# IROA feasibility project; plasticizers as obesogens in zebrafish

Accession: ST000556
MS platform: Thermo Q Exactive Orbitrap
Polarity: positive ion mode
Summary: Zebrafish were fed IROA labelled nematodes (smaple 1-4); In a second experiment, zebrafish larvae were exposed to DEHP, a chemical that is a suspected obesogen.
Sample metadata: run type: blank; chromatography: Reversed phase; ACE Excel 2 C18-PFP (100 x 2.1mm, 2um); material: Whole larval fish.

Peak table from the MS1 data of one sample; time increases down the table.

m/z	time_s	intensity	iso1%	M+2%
155.106	485	4.3e4	-	-
230.125	485	3.9e4	-	-
271.115	486	1.8e5	12	-
90.506	486	7.3e4	-	-
287.089	486	5.5e4	-	-
253.104	486	6.5e4	-	-
269.135	486	1.5e5	-	-
520.332	486	9.2e4	-	-
173.081	486	9.1e4	-	-
127.112	486	7.2e4	-	-
283.115	486	6.9e4	-	-
90.507	486	5.9e4	-	-
345.130	486	4.3e4	-	-
155.070	486	3.9e4	-	-
234.133	487	5.3e4	-	-
81.014	487	4.9e4	-	-
285.131	487	4.1e4	-	-
76.030	487	3.1e5	-	-
240.133	487	7.5e4	-	-
119.013	487	6.3e4	-	-
311.109	487	3.7e4	-	-
147.100	487	1.6e5	-	-
145.085	487	1.0e5	-	-
199.115	487	1.0e5	-	-
113.036	487	8.6e4	-	-
172.105	487	7.0e4	-	-
265.116	487	6.8e4	-	-
191.089	487	4.6e4	-	-
132.078	487	4.4e4	-	-
217.097	487	4.2e4	-	-
168.058	487	3.9e4	-	-
229.129	487	2.4e5	-	-
75.030	487	2.1e5	-	-
108.536	487	1.7e5	-	-
242.098	487	1.2e5	-	-
109.101	487	6.4e4	-	-
192.099	487	5.0e4	-	-
304.067	487	4.7e4	-	-
120.044	487	4.6e4	-	-
296.121	487	4.5e4	-	-
84.081	487	4.1e4	-	-
173.104	487	4.0e4	-	-
447.242	487	3.7e4	-	-
131.070	487	3.5e4	-	-
226.127	488	3.0e5	-	-
329.157	488	2.9e5	19	-
171.089	488	2.8e5	15	-
250.116	488	2.3e5	-	-
174.570	488	2.0e5	-	-
218.103	488	1.5e5	-	-
163.063	488	1.4e5	-	-
172.067	488	1.3e5	-	-
152.102	488	1.2e5	-	-
312.086	488	1.1e5	-	-
179.566	488	1.0e5	-	-
180.121	488	9.6e4	-	-
99.014	488	9.6e4	-	-
226.118	488	9.4e4	-	-
139.095	488	9.2e4	-	-
175.094	488	8.9e4	-	-
108.518	488	7.3e4	-	-
159.053	488	6.4e4	-	-
244.128	488	6.0e4	-	-
83.517	488	5.8e4	-	-
455.261	488	5.4e4	-	-
232.121	488	5.2e4	-	-
192.121	488	5.0e4	-	-
216.121	488	4.4e4	-	-
258.071	488	4.3e4	-	-
150.048	488	3.7e4	-	-
109.034	488	3.6e4	-	-
75.028	488	3.6e4	-	-
111.541	488	3.2e5	-	-
182.108	488	2.1e5	-	-
183.576	488	1.9e5	-	-
281.136	488	1.3e5	-	-
170.561	488	1.0e5	-	-
154.057	488	6.1e4	-	-
341.157	488	6.0e4	-	-
77.999	488	5.7e4	-	-
195.084	488	5.3e4	-	-
97.029	488	5.2e4	-	-
353.111	488	4.6e4	-	-
199.107	488	3.9e4	-	-
272.097	488	3.7e4	-	-
89.507	488	2.2e5	-	-
297.129	488	1.2e5	-	-
199.136	488	9.4e4	-	-
178.106	488	8.9e4	-	-
239.089	488	7.7e4	-	-
76.027	488	5.8e4	-	-
182.132	488	5.1e4	-	-
84.057	488	4.8e4	-	-
81.014	488	4.6e4	-	-
223.136	488	4.1e4	-	-
186.981	488	3.6e4	-	-
199.987	488	2.7e5	-	-
269.171	488	5.1e4	-	-
88.525	488	5.0e4	-	-
91.542	488	4.8e4	-	-
